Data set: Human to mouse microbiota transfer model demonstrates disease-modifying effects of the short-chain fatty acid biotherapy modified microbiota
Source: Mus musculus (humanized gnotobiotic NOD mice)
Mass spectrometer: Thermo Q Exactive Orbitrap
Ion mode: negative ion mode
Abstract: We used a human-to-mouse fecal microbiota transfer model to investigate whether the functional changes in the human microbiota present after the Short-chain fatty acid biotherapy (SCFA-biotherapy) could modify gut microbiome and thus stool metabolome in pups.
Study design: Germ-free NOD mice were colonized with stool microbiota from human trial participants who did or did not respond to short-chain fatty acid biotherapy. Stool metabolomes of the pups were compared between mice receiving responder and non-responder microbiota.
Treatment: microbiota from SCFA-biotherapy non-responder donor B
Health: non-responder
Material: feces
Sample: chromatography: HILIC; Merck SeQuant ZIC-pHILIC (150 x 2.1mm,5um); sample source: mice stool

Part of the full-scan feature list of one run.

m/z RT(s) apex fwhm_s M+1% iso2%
256.1406 264 1.9e6 9 - -
425.2505 265 2.3e6 14 - -
511.3261 266 2.1e6 21 - -
459.2756 266 1.6e6 8 - -
297.1270 266 1.3e6 11 - -
281.1970 267 2.5e6 20 - -
442.2802 267 2.1e6 18 - -
275.1304 267 2.0e6 19 - -
277.2014 267 1.9e6 13 - -
247.1344 267 1.5e6 9 - -
322.2436 267 1.4e6 5 - -
272.2307 267 1.2e6 7 - -
227.1288 268 1.6e6 9 - -
582.3398 269 1.9e6 4 - -
244.1744 269 1.8e6 18 - -
315.1270 269 1.7e6 5 - -
341.3062 269 1.4e6 10 - -
460.2819 270 2.2e6 18 - -
94.9804 270 2.1e6 33 - -
354.2730 270 1.6e6 10 - -
301.1438 270 2.0e6 9 - -
268.1406 271 2.4e6 28 - -
369.2273 271 2.3e6 35 - -
282.1062 271 2.0e6 5 - -
235.1702 271 1.9e6 11 - -
505.3481 271 1.4e6 11 - -
551.3050 271 1.4e6 7 - -
237.1240 271 1.2e6 14 - -
327.2484 271 1.1e6 9 - -
281.2989 273 2.0e6 6 - -
383.0440 273 1.6e6 6 - -
342.2397 273 1.1e6 8 - -
314.2087 274 2.3e6 16 - -
440.2671 274 1.9e6 26 - -
264.1656 274 1.6e6 12 - -
371.2435 274 1.4e6 14 - -
447.3107 275 2.1e6 13 - -
340.1869 275 2.0e6 29 - -
663.2663 275 2.0e6 10 - -
187.5901 275 1.9e6 6 - -
480.3081 275 1.6e6 9 - -
251.0553 275 1.3e6 5 - -
582.2811 276 2.1e6 13 - -
203.1287 276 1.7e6 15 - -
279.1739 276 1.7e6 15 - -
239.2379 276 1.6e6 6 - -
403.2480 277 2.5e6 9 - -
115.0762 277 2.2e6 9 - -
261.1274 277 2.0e6 13 - -
527.3211 277 1.7e6 9 - -
471.3135 277 1.6e6 12 - -
182.0458 277 1.5e6 5 - -
377.2906 277 1.2e6 4 - -
279.1824 278 1.9e6 9 - -
154.0621 278 1.6e6 14 - -
303.2171 278 1.5e6 7 - -
305.1067 278 1.5e6 18 - -
407.1753 279 2.4e6 16 - -
112.9853 279 2.2e6 8 - -
329.1037 279 2.0e6 5 - -
391.2108 279 2.5e6 15 - -
233.1015 279 2.0e6 24 - -
253.1445 279 1.5e6 8 - -
297.1463 279 1.1e6 7 - -
393.2642 280 2.5e6 7 - -
285.2069 280 2.3e6 32 - -
450.2967 280 2.0e6 6 - -
326.1724 280 2.0e6 12 - -
269.1757 280 1.9e6 16 - -
417.2488 280 1.8e6 5 - -
565.3238 280 1.7e6 11 - -
316.1864 280 1.7e6 5 - -
329.1971 280 1.7e6 7 - -
201.1129 280 1.6e6 9 - -
381.1905 280 1.5e6 10 - -
403.2314 280 1.4e6 6 - -
411.1629 280 1.4e6 24 - -
297.1706 280 1.4e6 11 - -
340.2120 280 1.4e6 16 - -
371.2448 280 1.3e6 7 - -
230.1592 280 1.2e6 9 - -
197.1181 281 2.6e6 50 - -
347.2435 281 2.5e6 7 - -
365.1956 281 2.5e6 11 - -
402.1955 281 2.4e6 11 - -
185.1181 281 2.4e6 12 - -
327.1811 281 2.4e6 5 - -
471.2416 281 2.3e6 8 - -
142.0997 281 2.2e6 6 - -
311.1621 281 2.2e6 16 - -
491.2863 281 2.2e6 6 - -
401.2181 281 2.2e6 6 - -
423.2039 281 2.1e6 7 - -
425.2889 281 2.1e6 9 - -
214.6096 281 2.0e6 5 - -
193.0705 281 2.0e6 5 - -
276.1386 281 1.9e6 5 - -
430.2253 281 1.7e6 7 - -
429.2483 281 1.6e6 5 - -
120.0123 281 1.6e6 6 - -
207.0860 281 1.6e6 8 - -
293.1327 281 1.5e6 5 - -
195.1024 281 1.5e6 13 - -
205.1156 281 1.4e6 5 - -
371.2068 281 1.4e6 7 - -
336.1562 281 1.4e6 6 - -
466.2922 281 1.3e6 4 - -
384.2095 281 1.3e6 7 - -
324.1582 281 1.3e6 7 - -
203.5703 281 1.2e6 5 - -
408.1772 281 1.2e6 6 - -
833.8763 281 1.2e6 8 - -
428.2092 281 1.1e6 5 - -
489.2712 281 1.0e6 7 - -
353.1966 282 2.6e6 7 - -
425.2181 282 2.6e6 8 - -
213.1131 282 2.4e6 5 - -
384.5951 282 2.4e6 5 - -
295.1297 282 2.2e6 7 - -
355.2122 282 2.1e6 5 - -
339.1801 282 2.0e6 5 - -
390.1676 282 2.0e6 8 - -
255.1235 282 1.9e6 11 - -
200.5939 282 1.9e6 5 - -
319.0745 282 1.9e6 9 - -
299.1861 282 1.8e6 8 - -
227.1544 282 1.6e6 6 - -
315.1810 282 1.6e6 9 - -
374.1711 282 1.6e6 13 - -
192.1079 282 1.6e6 5 - -
236.0896 282 1.6e6 5 - -
265.1447 282 1.5e6 7 - -
381.2283 282 1.5e6 5 - -
390.2024 282 1.4e6 9 - -
303.1542 282 1.4e6 5 - -
262.1227 282 1.4e6 5 - -
448.2362 282 1.4e6 6 - -
338.1727 282 1.3e6 7 - -
413.2541 282 1.2e6 5 - -
302.1457 282 1.1e6 11 - -
92.0659 282 9.9e5 7 - -
357.1910 283 2.5e6 9 - -
301.2013 283 2.5e6 7 - -
157.0868 283 1.9e6 9 - -
299.1500 283 1.8e6 6 - -
244.1158 283 1.7e6 11 - -
601.2888 283 1.6e6 5 - -
224.6083 283 1.6e6 6 - -
441.1947 283 1.6e6 9 - -
169.0869 283 1.3e6 11 - -
405.1598 283 1.3e6 6 - -
834.3774 284 2.1e6 5 - -
211.0978 284 1.7e6 13 - -
486.2228 284 1.7e6 17 - -
522.2447 284 1.3e6 20 - -
232.1138 285 2.1e6 5 - -
654.2990 285 1.3e6 8 - -
466.3054 287 6.9e5 6 - -
281.2808 288 1.2e6 7 - -
359.2799 289 7.2e5 4 - -
619.4207 289 1.3e6 31 - -
225.1606 289 1.2e6 16 - -
392.1536 289 1.1e6 7 - -
279.2742 289 1.0e6 10 - -
556.3251 289 9.6e5 10 - -
179.0347 289 9.2e5 10 - -
349.2006 289 6.8e5 6 - -
415.1867 290 2.5e6 26 - -
165.0556 290 9.8e5 11 - -
259.6637 290 7.9e5 10 - -
348.1923 290 7.6e5 8 - -
515.1219 290 6.7e5 8 - -
411.2056 290 5.6e5 6 - -
377.0692 291 1.4e6 9 - -
532.3017 291 1.1e6 8 - -
377.1734 291 8.8e5 10 - -
447.3108 291 8.8e5 10 - -
447.3468 291 7.5e5 6 - -
425.2512 291 7.1e5 6 - -
278.1589 291 5.8e5 6 - -
403.2486 292 9.1e5 9 - -
383.0442 292 8.6e5 10 - -
580.3266 292 8.5e5 8 - -
329.0664 292 8.5e5 9 - -
166.0541 292 6.6e5 11 - -
458.2742 293 1.9e6 10 - -
100.9854 293 1.1e6 10 - -
468.2152 293 8.7e5 5 - -
123.9020 293 7.5e5 6 - -
341.1177 294 2.1e6 12 - -
244.1746 294 1.2e6 12 - -
279.1814 294 9.8e5 10 - -
171.1389 294 9.0e5 12 - -
436.2822 294 7.7e5 6 - -
387.2383 295 2.1e6 10 - -
272.0929 295 1.7e6 10 - -
325.1403 295 1.4e6 14 - -
639.3140 295 1.3e6 10 - -
407.2240 295 1.2e6 9 - -
379.1881 295 1.2e6 9 - -
317.1496 295 8.8e5 9 - -
195.0776 295 8.8e5 15 - -
253.1442 295 7.5e5 7 - -
291.0543 295 7.0e5 11 - -
261.1273 296 2.6e6 8 - -
815.5659 296 2.1e6 9 55 -
410.2885 296 1.7e6 9 - -
200.0929 296 1.3e6 10 - -
465.3247 296 1.3e6 10 - -
299.1860 296 1.0e6 10 - -
245.1392 296 9.9e5 8 - -
505.3486 296 9.9e5 12 - -
339.1793 296 9.8e5 10 - -
457.3334 296 8.8e5 25 - -
351.2172 296 8.8e5 6 - -
338.1725 296 7.2e5 13 - -
175.0974 296 7.0e5 9 - -
253.1080 297 2.6e6 43 - -
431.2510 297 2.4e6 5 - -
393.1663 297 2.3e6 22 - -
211.1338 297 2.3e6 9 - -
157.0869 297 1.9e6 7 - -
241.1444 297 1.8e6 5 - -
327.1019 297 1.7e6 6 - -
211.0976 297 1.7e6 6 - -
379.2119 297 1.6e6 9 - -
365.2327 297 1.6e6 18 - -
448.2361 297 1.4e6 5 - -
319.2124 297 1.4e6 5 - -
275.1867 297 1.4e6 8 - -
334.1768 297 1.4e6 5 - -
301.1647 297 1.3e6 5 - -
195.5879 297 1.3e6 8 - -
446.2173 297 1.2e6 5 - -
269.1759 297 1.2e6 5 - -
387.1503 297 1.2e6 4 - -
466.2921 297 1.2e6 8 - -
430.2232 297 1.2e6 8 - -
392.1821 297 1.2e6 6 - -
360.1564 297 1.2e6 7 - -
367.1512 297 1.2e6 16 - -
348.1579 297 1.2e6 12 - -
214.1085 297 1.2e6 16 - -
237.1243 297 1.1e6 7 - -
385.1326 297 1.1e6 8 - -
297.1459 297 1.1e6 11 - -
315.1576 297 1.0e6 6 - -
464.2736 297 1.0e6 7 - -
227.1037 297 1.0e6 8 - -
170.0947 297 9.9e5 5 - -
462.2982 297 9.4e5 6 - -
285.1344 297 9.4e5 8 - -
241.1084 297 9.3e5 10 - -
417.2483 297 9.1e5 7 - -
316.1676 297 9.0e5 6 - -
313.1645 297 8.9e5 10 - -
355.2128 297 8.7e5 6 - -
305.1074 297 8.6e5 15 - -
303.2172 297 7.7e5 11 - -
173.1183 297 7.1e5 7 - -
199.0703 297 6.3e5 24 - -
425.2183 298 2.6e6 6 32 -
324.1571 298 2.6e6 7 - -
317.1961 298 2.5e6 5 - -
263.1403 298 2.3e6 9 - -
235.1522 298 2.1e6 5 - -
408.1484 298 2.1e6 5 - -
547.2787 298 2.1e6 6 - -
315.1808 298 2.0e6 7 - -
193.0704 298 2.0e6 4 - -
401.2176 298 1.9e6 9 - -
533.2597 298 1.8e6 5 - -
247.5987 298 1.8e6 5 - -
281.1396 298 1.7e6 8 - -
364.1872 298 1.7e6 7 - -
202.0755 298 1.7e6 6 - -
407.1765 298 1.7e6 7 - -
289.1116 298 1.7e6 19 - -
201.1131 298 1.6e6 6 - -
379.2489 298 1.6e6 5 - -
371.2289 298 1.5e6 4 - -
299.1494 298 1.5e6 5 - -
255.1350 298 1.5e6 7 - -
369.1909 298 1.5e6 6 - -
213.1130 298 1.5e6 5 - -
253.1197 298 1.5e6 5 - -
357.1663 298 1.5e6 6 - -
223.6150 298 1.4e6 4 - -
329.1967 298 1.4e6 5 - -
395.1836 298 1.4e6 5 - -
425.1898 298 1.4e6 9 - -
355.1759 298 1.3e6 5 - -
349.2015 298 1.3e6 8 - -
373.1865 298 1.3e6 5 - -
603.3239 298 1.3e6 9 - -
278.1027 298 1.3e6 11 - -
243.1351 298 1.1e6 25 - -
261.1707 298 1.1e6 5 - -
363.1521 298 1.1e6 5 - -
317.1147 298 1.1e6 7 - -
289.1657 298 1.0e6 5 - -
621.2658 298 1.0e6 11 - -
319.1311 298 1.0e6 11 - -
199.0977 298 9.8e5 7 - -
375.2021 298 9.8e5 7 - -
211.0809 298 9.1e5 9 - -
227.0926 298 8.3e5 47 - -
272.1357 298 8.1e5 5 - -
215.1112 298 8.0e5 14 - -
265.1197 298 7.9e5 13 - -
462.2447 298 7.7e5 7 - -
150.0847 298 7.6e5 10 - -
130.0871 298 7.0e5 10 - -
465.2358 298 1.4e6 7 - -
503.2501 298 1.4e6 6 - -
336.8270 298 1.4e6 5 69 -
374.1917 298 1.3e6 5 - -
421.1600 298 1.3e6 13 - -
442.1970 298 1.2e6 6 - -
441.2134 298 1.1e6 8 - -
266.1271 298 1.1e6 6 - -
167.0770 298 1.1e6 5 - -
404.1948 298 1.1e6 5 - -
363.2380 298 1.0e6 5 - -
318.1501 298 9.9e5 5 - -
554.2829 298 9.7e5 7 - -
303.1814 298 8.6e5 7 - -
303.1346 298 7.2e5 9 - -
833.8751 299 1.2e6 5 - -
1012.4905 299 8.8e5 6 - -
393.2867 299 7.5e5 16 - -
185.1057 300 1.6e6 8 - -
362.2265 300 1.4e6 20 - -
335.1615 300 8.9e5 7 - -
371.2184 301 1.7e6 23 - -
333.1478 301 7.3e5 25 - -
377.0688 301 6.3e5 13 - -
301.1784 301 6.3e5 21 - -
273.1466 301 5.2e5 9 - -
338.0885 302 5.9e5 22 - -
501.3581 302 4.9e5 6 - -
440.1814 302 4.7e5 10 - -
297.0403 304 1.3e6 52 - -
345.1671 304 6.9e5 21 - -
376.1043 304 4.5e5 6 - -
581.2777 305 7.7e5 15 - -
378.1186 305 5.8e5 7 - -
309.2226 306 5.9e5 12 - -
243.1598 307 6.9e5 24 - -
314.1085 307 6.0e5 16 - -
427.1633 307 5.6e5 11 - -
271.1303 307 5.0e5 18 - -
441.2141 307 4.9e5 6 - -
277.1218 308 8.7e5 8 - -
621.2656 308 7.7e5 11 - -
360.1557 308 5.4e5 5 - -
283.1184 308 4.4e5 30 - -
277.0723 308 4.2e5 6 - -
337.0382 308 3.3e5 7 - -
436.2813 308 3.1e5 5 - -
307.0828 309 5.9e5 22 - -
329.6566 309 4.5e5 8 - -
287.0771 309 3.9e5 6 - -
384.1772 309 3.8e5 12 - -
351.1810 309 3.8e5 7 - -
361.1395 309 6.9e5 23 - -
834.3745 309 5.7e5 8 - -
517.3531 309 5.1e5 19 - -
215.1398 310 1.7e6 36 - -
515.1222 310 7.9e5 18 - -
209.0455 310 5.3e5 57 - -
199.0975 310 5.3e5 20 - -
505.3505 310 5.2e5 15 - -
459.3756 310 4.3e5 7 - -
304.1335 311 2.5e6 34 - -
426.1600 311 1.0e6 23 - -
377.2905 311 7.0e5 16 - -
158.0948 311 5.2e5 19 - -
477.1984 311 5.1e5 7 - -
367.1024 311 5.1e5 36 - -
479.1486 311 4.6e5 9 - -
205.1080 311 4.1e5 6 - -
239.0933 311 3.9e5 10 - -
295.1151 311 3.7e5 5 - -
319.5762 312 1.4e6 27 - -
660.3203 312 7.4e5 8 - -
291.0536 312 7.2e5 19 - -
279.0869 312 6.5e5 26 - -
257.1134 312 5.5e5 24 - -
279.0515 312 4.7e5 15 - -
359.1833 312 4.5e5 8 - -
355.1024 312 4.0e5 22 - -
347.1351 313 1.7e6 32 - -
255.0509 313 1.0e6 16 - -
365.1350 313 8.0e5 35 - -
211.5680 313 7.5e5 18 - -
272.1612 313 7.2e5 37 - -
234.0774 313 6.6e5 20 - -
385.1321 313 6.4e5 8 - -
316.1673 313 6.3e5 19 - -
